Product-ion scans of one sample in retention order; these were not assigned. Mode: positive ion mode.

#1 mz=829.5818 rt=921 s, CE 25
mass/charge,Abund
747.9419,100
300.1650,91
453.2624,89
768.4851,85
256.8808,84
709.0049,84
362.3980,83
362.3598,78
130.1339,78
197.1803,78

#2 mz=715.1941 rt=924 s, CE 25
mass/charge,Abund
121.0279,100
697.1823,88
698.1964,21
638.6938,14
456.1463,14
127.9038,14
454.7945,13
700.2752,12
311.3229,12
153.8319,12

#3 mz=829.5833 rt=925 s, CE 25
mass/charge,Abund
776.6839,100
620.1867,97
126.3305,86
312.5806,84
162.2857,80
207.5280,78
139.6129,74

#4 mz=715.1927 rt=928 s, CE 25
mass/charge,Abund
121.0278,100
697.1822,75
698.1782,23
584.6868,11
145.1689,11
271.3111,10
704.3833,10
154.2028,10
296.7713,10

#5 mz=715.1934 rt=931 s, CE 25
mass/charge,Abund
121.0280,100
697.1821,94
282.7603,14
250.9288,13
163.9021,13
340.8752,13
458.9025,12
111.8467,12
257.8478,12
195.1017,12

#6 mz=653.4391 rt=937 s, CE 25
mass/charge,Abund
119.0851,100
653.4368,14
120.0888,4
181.1053,3
151.0794,3
257.2304,3
390.3173,3
540.8882,2
242.3043,2
268.9089,2

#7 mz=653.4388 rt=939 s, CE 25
mass/charge,Abund
119.0851,100
653.4412,21
120.0887,3
434.8899,3
566.4499,2
569.8534,2
240.2410,2
441.7300,2
352.1403,2

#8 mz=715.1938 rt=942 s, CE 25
mass/charge,Abund
121.0280,100
697.1820,90
509.2171,15
698.2037,15
336.1444,14
700.9231,13
124.0185,12
335.7664,12
175.9149,11
111.8488,11

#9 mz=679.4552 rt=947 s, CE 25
mass/charge,Abund
119.0852,100
133.0643,21
679.4561,16
120.0885,6
303.1171,3
649.6890,2
371.9834,2
467.1759,2
233.2104,2

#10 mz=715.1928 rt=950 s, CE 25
mass/charge,Abund
697.1824,100
121.0278,94
705.8600,13
525.1376,12
413.0185,12

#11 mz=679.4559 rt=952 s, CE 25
mass/charge,Abund
119.0851,100
133.0643,25
679.4568,18
120.0887,5
279.1197,3
363.9683,3
181.8733,2
368.8572,2
267.8008,2
110.0891,2

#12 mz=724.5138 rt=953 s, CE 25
mass/charge,Abund
119.0851,100
679.4575,28
317.1622,22
379.2456,21
445.8840,21
461.4125,18
348.8714,18
290.9462,16
197.2540,16
483.2757,15

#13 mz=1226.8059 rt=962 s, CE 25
mass/charge,Abund
259.1671,100
1129.8972,50
344.3371,26
945.2495,25
172.1552,23
726.2883,22
532.5399,22
244.1796,21
146.9532,19

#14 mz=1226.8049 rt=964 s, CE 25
mass/charge,Abund
259.1688,100
1129.8909,42
1042.7643,22
268.2882,22
376.2066,19
984.8176,19
515.8154,19
235.7880,19
222.9332,19
918.2228,19

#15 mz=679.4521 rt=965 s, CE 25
mass/charge,Abund
119.0852,100
679.4590,62
133.0658,22
623.3918,21
384.2377,20
241.0031,18
130.0200,17
175.1134,17
231.9777,16
105.0087,16

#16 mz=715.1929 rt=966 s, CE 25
mass/charge,Abund
121.0282,100
697.1817,92
713.2284,23
598.1026,17
125.9759,16
281.1091,16
490.4814,16
131.9582,15
642.9617,15
179.0775,15

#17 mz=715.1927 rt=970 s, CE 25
mass/charge,Abund
697.1826,100
121.0281,96
698.1816,20
318.1761,14
565.0078,14
255.3213,13
644.2668,12
341.7268,11

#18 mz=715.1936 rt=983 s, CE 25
mass/charge,Abund
697.1830,100
121.0280,99
698.1910,21
648.2422,19
371.7226,17
365.0355,16
217.8917,15
355.4197,15
154.1189,14
254.2268,14

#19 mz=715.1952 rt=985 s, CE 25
mass/charge,Abund
697.1835,100
121.0279,88
181.2194,15
248.9655,14
323.2618,13
243.0163,13
449.4078,13
110.0324,13
422.3979,12
588.8401,12

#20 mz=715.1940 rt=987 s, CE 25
mass/charge,Abund
121.0280,100
697.1841,81
698.1935,25
290.8831,15
539.5594,13
169.8146,13
386.0270,12
211.1152,12
140.1773,12
593.8924,11

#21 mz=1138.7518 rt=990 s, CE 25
mass/charge,Abund
1129.8816,100
563.2234,81
731.4099,65
729.2770,58
703.6387,53
276.3038,50
862.1702,48
389.9435,46
973.3054,45
784.3996,45

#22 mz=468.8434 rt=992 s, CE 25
mass/charge,Abund
236.8646,100
464.7999,99
151.1840,95
233.2870,94
104.0521,90
320.3834,89
465.5134,85
298.8574,83
105.8511,74

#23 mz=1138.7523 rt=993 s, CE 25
mass/charge,Abund
563.2236,100
729.2872,98
669.3881,89
731.4121,87
132.0547,86
701.8600,82
768.0702,81
405.3623,76
221.9541,75
1048.3362,74

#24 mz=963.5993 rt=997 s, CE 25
mass/charge,Abund
963.5961,100
683.3549,9
107.0668,5
280.2949,4
655.5924,4
457.2860,4
835.6950,4
541.7238,4
183.8358,4
172.9802,4

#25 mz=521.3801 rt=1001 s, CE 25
mass/charge,Abund
521.3787,100
355.2828,5
327.2499,5
377.2672,5
457.9243,4
399.9876,4
309.7343,4
492.4452,4
347.2030,4
148.9534,4

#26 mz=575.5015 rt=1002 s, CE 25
mass/charge,Abund
575.5027,100
287.1559,7
128.0836,7
238.9716,6
177.9989,6

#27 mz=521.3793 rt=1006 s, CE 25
mass/charge,Abund
521.3790,100
377.2603,8
133.1390,6
113.8725,6
444.6540,6
117.9084,6
164.0599,5

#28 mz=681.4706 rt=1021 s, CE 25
mass/charge,Abund
119.0850,100
681.4681,12
261.0333,4
120.0885,3
664.5661,3
209.8317,3
659.6691,3
480.1331,3
445.0928,3
297.9010,3

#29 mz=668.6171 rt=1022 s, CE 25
mass/charge,Abund
668.6158,100
283.2636,64
311.2940,63
312.2944,21
489.7720,15
400.0469,13
138.0829,13
435.3906,12
114.0954,12
361.8083,11

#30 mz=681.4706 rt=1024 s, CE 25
mass/charge,Abund
119.0852,100
681.4694,16
120.0882,3
339.1223,3
446.1981,3
488.8494,3
616.6931,3
299.0920,3
398.1578,3
382.3171,3

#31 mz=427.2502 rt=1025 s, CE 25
mass/charge,Abund
427.2508,100
289.0594,13
156.2424,6
297.5211,5
129.2272,5
120.7112,5

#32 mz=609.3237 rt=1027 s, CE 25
mass/charge,Abund
609.3237,100
182.2732,5
107.9858,4
291.5599,4
543.4621,4
174.4465,4

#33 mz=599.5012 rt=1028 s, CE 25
mass/charge,Abund
599.5006,100
263.2360,9
300.0515,7
230.2255,7
146.8238,6
492.5573,6
147.1720,6
154.1799,6
130.9458,6

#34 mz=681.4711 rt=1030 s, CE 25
mass/charge,Abund
119.0851,100
231.1846,11
362.7683,10
226.0742,10
417.9337,9
121.9976,8
324.3300,8
164.0471,8
383.6768,8
182.0709,7

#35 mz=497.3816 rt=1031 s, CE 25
mass/charge,Abund
497.3831,100
387.7430,13
167.1068,11
391.6588,11
301.8572,10

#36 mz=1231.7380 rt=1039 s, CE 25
mass/charge,Abund
1231.7393,100
1129.8359,6
136.8594,6
580.9620,5
525.5365,5
716.1868,4
763.5315,4
430.8120,4
1071.9313,4
1085.7748,4

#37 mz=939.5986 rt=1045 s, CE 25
mass/charge,Abund
939.5961,100
172.1308,4
642.3243,4
760.2222,4
295.0119,4
683.3605,4
362.3708,4
342.1427,4
356.0987,4
557.1952,3

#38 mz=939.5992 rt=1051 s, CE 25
mass/charge,Abund
939.5956,100
680.6922,18
848.7739,15
409.8033,14
905.8885,14
442.7990,13
272.7144,13
539.3694,12
465.7505,11
201.9828,11

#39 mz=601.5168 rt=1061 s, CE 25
mass/charge,Abund
601.5177,100
121.1004,4
109.1003,4
123.1166,4
265.2531,3
263.2354,3
135.1148,3
463.4473,2
251.8861,2
339.8889,2

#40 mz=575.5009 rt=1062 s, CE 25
mass/charge,Abund
575.5021,100
109.1005,8
356.3791,7
235.7757,7
374.0817,6
133.8740,6
246.2529,6
110.0907,5

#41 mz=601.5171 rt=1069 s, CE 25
mass/charge,Abund
601.5174,100
109.1007,5
263.2369,4
265.2501,4
135.1160,3
163.1475,3
363.7202,2
478.2433,2
380.9110,2
111.9814,2

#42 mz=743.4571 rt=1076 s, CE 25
mass/charge,Abund
743.4583,100
661.9532,9
639.1758,9
283.7176,8

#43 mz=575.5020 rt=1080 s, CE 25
mass/charge,Abund
575.5015,100
384.8611,13
407.2898,13
573.4004,13
148.8860,12
140.9236,12
552.0665,12
244.7776,11
183.7836,11
106.1166,10

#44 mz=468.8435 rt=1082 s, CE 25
mass/charge,Abund
438.9116,100
423.8469,79
378.8498,75
389.1898,50
112.8712,48
196.1884,43
247.0973,42
349.3353,39
373.7548,39
442.2541,38

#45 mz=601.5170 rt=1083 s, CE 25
mass/charge,Abund
601.5184,100
135.1150,4
265.2531,4
545.5131,4
325.7525,4
332.9590,4
326.1000,3
247.0441,3
445.4766,3
291.3585,3

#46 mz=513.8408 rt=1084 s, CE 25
mass/charge,Abund
393.7982,100
473.0389,99
364.7351,95
462.3680,93
256.0193,81
261.9460,81
144.9324,80

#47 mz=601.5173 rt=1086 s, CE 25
mass/charge,Abund
601.5179,100
182.1832,4
449.1740,4
306.8110,4
192.1342,4
455.0548,3
363.2255,3
263.2380,3

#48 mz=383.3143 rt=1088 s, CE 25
mass/charge,Abund
383.3143,100
155.1425,14
209.1467,9
282.2442,8
134.1400,8
240.9154,8
285.8094,8
188.8723,8

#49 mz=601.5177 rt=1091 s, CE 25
mass/charge,Abund
601.5174,100
212.0409,5
197.9720,5
107.0238,4
562.9658,4
315.1748,4
232.1155,4
191.9284,4
448.2416,4

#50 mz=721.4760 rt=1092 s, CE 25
mass/charge,Abund
721.4709,100
623.4965,95
421.8247,29
575.1553,28
456.1647,27
268.9691,27
109.9531,27
106.0527,26
496.8311,26
299.1944,25

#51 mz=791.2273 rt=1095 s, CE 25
mass/charge,Abund
121.0276,100
791.2252,47
213.0548,18
470.3517,16
731.8201,15
764.8634,14
178.8096,14
162.8310,13
250.2191,13
595.3234,12

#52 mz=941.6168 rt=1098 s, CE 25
mass/charge,Abund
941.6135,100
849.1146,6
441.5076,6
145.0122,5
467.3050,5
378.7729,5
116.8727,5
208.0695,4

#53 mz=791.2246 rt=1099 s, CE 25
mass/charge,Abund
121.0275,100
791.2164,69
213.0533,39
143.9003,19
188.8697,18
515.9106,17
650.7872,16
337.9368,16
154.1135,16
424.8527,15

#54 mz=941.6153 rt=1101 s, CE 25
mass/charge,Abund
941.6128,100
863.2431,6
910.9907,6
116.1513,5
522.1347,5
665.7574,5
246.2823,5
262.0273,5
147.0848,4
345.9366,4

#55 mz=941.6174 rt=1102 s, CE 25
mass/charge,Abund
941.6122,100
790.0979,5
589.7460,5
419.8235,4
114.1224,4

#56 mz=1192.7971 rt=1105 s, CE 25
mass/charge,Abund
259.1684,100
1129.9209,16
311.8902,10
187.7836,10
773.8682,9
1082.0454,9
1081.8818,9
293.0765,9
650.3690,8
102.1295,8

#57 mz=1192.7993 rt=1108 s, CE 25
mass/charge,Abund
259.1679,100
1129.9193,17
1106.6255,15
1114.1274,11
579.5891,10
1001.1975,10
1096.1378,9
326.1488,9
117.8714,9
1086.4426,8

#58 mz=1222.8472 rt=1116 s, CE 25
mass/charge,Abund
1222.8436,100
259.1679,7
135.8713,5
785.3535,4
731.4191,4
729.3083,4
892.3605,2
619.2833,2
780.0652,2
638.2172,2

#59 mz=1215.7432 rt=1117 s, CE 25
mass/charge,Abund
1215.7429,100
135.0822,5
119.9531,1
480.4557,1
387.9567,1
701.7991,1
592.3018,1

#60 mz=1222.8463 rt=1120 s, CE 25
mass/charge,Abund
1222.8450,100
731.4109,5
135.8713,5
259.1681,3
675.3475,3
729.2867,3
1129.9066,2
787.4743,2
563.2297,2
619.2838,2

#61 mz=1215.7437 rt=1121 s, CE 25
mass/charge,Abund
1215.7427,100
135.0821,5
1129.9150,1
1146.5809,1
1167.1774,1
785.8624,1
278.7057,1
111.9093,1
338.0234,1
141.0349,1

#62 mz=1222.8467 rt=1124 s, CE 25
mass/charge,Abund
1222.8455,100
135.8716,6
731.4081,5
1129.9126,3
563.2235,3
675.3496,3
619.2911,2
729.2883,2
632.9666,2
152.8167,2

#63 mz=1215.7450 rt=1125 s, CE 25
mass/charge,Abund
1215.7428,100
135.0831,4
1129.8894,3
1040.1970,2
1181.3738,2
311.6723,2
790.4494,2
241.7500,1
257.1793,1
1097.7374,1

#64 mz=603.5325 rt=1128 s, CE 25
mass/charge,Abund
603.5331,100
442.4449,3
273.9027,3
145.0067,2
402.4384,2
340.9357,2
364.8817,2
107.0243,2
437.1164,2
171.9392,2

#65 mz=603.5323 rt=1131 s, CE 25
mass/charge,Abund
603.5333,100
109.1002,3
192.1469,2
119.9182,2
352.3326,2
339.7459,2
202.9930,2

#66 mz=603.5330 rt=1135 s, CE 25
mass/charge,Abund
603.5328,100
109.1007,3
341.3033,2
515.5214,2
348.1624,2
111.0237,2
208.0407,2
111.0724,2

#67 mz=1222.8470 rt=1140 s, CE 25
mass/charge,Abund
1222.8392,100
1129.8918,26
709.0487,19
741.9869,17
176.1801,16
299.2260,15
456.2209,15
294.7827,14

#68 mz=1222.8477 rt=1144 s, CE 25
mass/charge,Abund
1222.8462,100
1129.8687,41
310.7877,33
910.7767,31
237.2581,29
495.8752,28
293.8524,25
406.8648,25
1152.0927,24

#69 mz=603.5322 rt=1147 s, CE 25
mass/charge,Abund
603.5328,100
121.1008,4
326.1877,4
109.1008,4
267.0891,4
449.1322,4
144.9618,4
324.1974,4
222.7932,3
340.9379,3

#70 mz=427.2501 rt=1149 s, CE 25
mass/charge,Abund
427.2513,100
229.0020,10
369.6714,5
313.8180,5
241.2599,5
213.0044,4

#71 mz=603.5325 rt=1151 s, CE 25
mass/charge,Abund
603.5324,100
351.2576,4
512.2968,4
335.3601,4
163.1478,4
205.2580,3

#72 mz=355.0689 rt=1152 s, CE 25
mass/charge,Abund
355.0692,100
133.1035,19
345.0646,17
285.0054,6
127.9858,5

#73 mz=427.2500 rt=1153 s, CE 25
mass/charge,Abund
427.2502,100
289.0593,16
273.0637,10
193.8486,9
213.1636,8
422.3301,8
391.0090,8

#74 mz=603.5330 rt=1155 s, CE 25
mass/charge,Abund
603.5327,100
109.1015,7
223.7567,6
197.7929,5
203.8313,5
312.9407,5
585.0588,5

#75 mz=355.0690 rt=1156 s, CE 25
mass/charge,Abund
355.0690,100
285.0083,29
122.0097,10

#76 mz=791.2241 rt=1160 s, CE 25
mass/charge,Abund
121.0276,100
791.2250,65
213.0535,26
789.1940,18
201.0377,13
176.0946,12
356.3401,11
262.7093,10

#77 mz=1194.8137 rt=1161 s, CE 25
mass/charge,Abund
1129.8932,100
1146.6030,61
110.9843,60
1108.6354,59
319.9269,58
835.5839,57
725.5787,54
659.2876,53
696.7578,51
292.2743,49

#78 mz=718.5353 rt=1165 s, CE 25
mass/charge,Abund
603.5344,100
242.1749,24
263.9790,22
370.0275,21
304.8887,21
149.8949,21
196.2024,20
633.1445,19
431.1237,19
225.9356,19

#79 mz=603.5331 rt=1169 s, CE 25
mass/charge,Abund
603.5338,100
113.0650,8
532.4677,8
125.8316,8
480.0148,8
174.9736,8

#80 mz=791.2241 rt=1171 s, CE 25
mass/charge,Abund
121.0278,100
791.2249,88
184.0727,77
789.6153,26
213.0548,23
585.9323,13
767.3032,12
597.7299,12
350.1552,11
442.1565,11

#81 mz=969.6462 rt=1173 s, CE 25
mass/charge,Abund
969.6431,100
685.3611,4
687.3920,2
107.8491,2
369.0709,2
658.9733,2
136.9379,2
240.9756,2
205.0844,2
396.4576,2

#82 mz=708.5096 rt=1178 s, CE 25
mass/charge,Abund
663.4526,100
607.3903,59
551.3278,46
495.2651,30
708.5105,21
439.2028,2

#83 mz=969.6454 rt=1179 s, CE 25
mass/charge,Abund
969.6442,100
685.3872,5
107.8490,3
410.3708,3
478.8934,2
178.8682,2
402.1977,2
183.2112,2
607.3784,2
572.9617,2

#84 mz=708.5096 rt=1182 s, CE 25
mass/charge,Abund
663.4526,100
607.3900,47
551.3274,34
708.5103,22
495.2647,22

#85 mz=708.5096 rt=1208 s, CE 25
mass/charge,Abund
663.4513,100
607.3888,55
551.3268,48
495.2639,34
664.4556,31
708.5087,19
608.3898,12
552.3320,11
496.2693,6
439.2048,3

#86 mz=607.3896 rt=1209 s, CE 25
mass/charge,Abund
605.5483,100
495.2646,67
607.3907,63
551.3254,48
439.2005,21
303.3492,10
425.1633,9
433.5259,9
577.6222,9
515.0459,9

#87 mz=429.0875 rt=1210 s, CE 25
mass/charge,Abund
359.0279,100
429.0876,78
360.0280,25
209.1025,21
419.0876,19
133.1044,15
167.9884,9
288.7169,8
376.3991,8
191.2471,7

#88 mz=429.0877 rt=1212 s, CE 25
mass/charge,Abund
429.0882,100
359.0277,61
419.0865,45
167.0550,20
401.0754,19
360.0287,16
420.0905,12
209.1019,11
384.0544,9
103.1269,8

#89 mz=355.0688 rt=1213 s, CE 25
mass/charge,Abund
355.0696,100
285.0090,41
345.0674,20
190.9799,11
106.0814,10

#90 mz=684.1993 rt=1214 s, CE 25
mass/charge,Abund
429.0881,100
684.1959,70
359.0267,64
354.3667,34
661.1357,31
239.0960,30
486.8884,29
372.0897,29
471.7494,27
219.0866,27

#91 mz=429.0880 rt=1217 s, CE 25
mass/charge,Abund
429.0881,100
359.0266,43
419.0846,27
209.1008,17
133.1024,12
360.0224,11
164.0047,9
244.9678,9
426.1756,8
142.9924,8

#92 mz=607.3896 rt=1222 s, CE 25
mass/charge,Abund
607.3896,100
605.5333,64
551.3283,63
495.2607,19
441.9552,10
295.9265,10
308.7501,8
109.0982,7

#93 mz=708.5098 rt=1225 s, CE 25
mass/charge,Abund
663.4513,100
607.3878,32
551.3267,19
664.4562,6
495.2640,4
708.5048,4
608.3927,3
706.4573,3
482.1546,2
359.0075,2

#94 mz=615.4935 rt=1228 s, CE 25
mass/charge,Abund
615.4946,100
243.9848,2
166.1869,2
394.9990,2
139.9477,2
117.9900,2
194.7722,2

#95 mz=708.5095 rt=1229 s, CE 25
mass/charge,Abund
663.4514,100
607.3888,40
551.3251,22
664.4581,12
495.2675,10
552.3215,5
708.5098,5
215.9757,4
610.5721,4
122.9777,4

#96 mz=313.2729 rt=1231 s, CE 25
mass/charge,Abund
313.2736,100
262.0872,3
104.0184,3
260.2119,3
113.9312,3
277.8936,3
166.1506,3
275.7207,3
128.9491,3

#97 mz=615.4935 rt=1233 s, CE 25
mass/charge,Abund
615.4943,100
340.0840,2
134.0536,2
103.8497,2
114.8804,2
540.2964,2
564.5334,2

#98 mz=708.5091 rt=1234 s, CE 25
mass/charge,Abund
663.4512,100
607.3871,44
551.3253,28
495.2645,15
664.4593,12
617.0712,8
202.1662,8
706.4908,7
365.9761,7
165.1997,7

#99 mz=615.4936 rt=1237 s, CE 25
mass/charge,Abund
615.4935,100
476.8757,4
135.1666,3
160.8893,3

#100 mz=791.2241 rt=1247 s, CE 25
mass/charge,Abund
121.0276,100
791.2251,65
213.0529,25
789.2045,14
409.1099,11
769.4851,11
427.8102,10
657.3399,9
460.0324,9
242.1488,9

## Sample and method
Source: Hevea confusa
Acquired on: Thermo LTQ XL
Study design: Latex lipidomes of six Hevea species and varieties were compared to find lipid differences that may underlie latex properties. H. brasiliensis was compared with related Hevea species, using three biological replicates per sample.
Method: positive mode, reversed phase C18
Material: latex
Run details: species: H. confusa; chromatography: Reversed phase; CERI L-column3 C18 Metal-Free column (100 x 2mm, 2µm)
Study: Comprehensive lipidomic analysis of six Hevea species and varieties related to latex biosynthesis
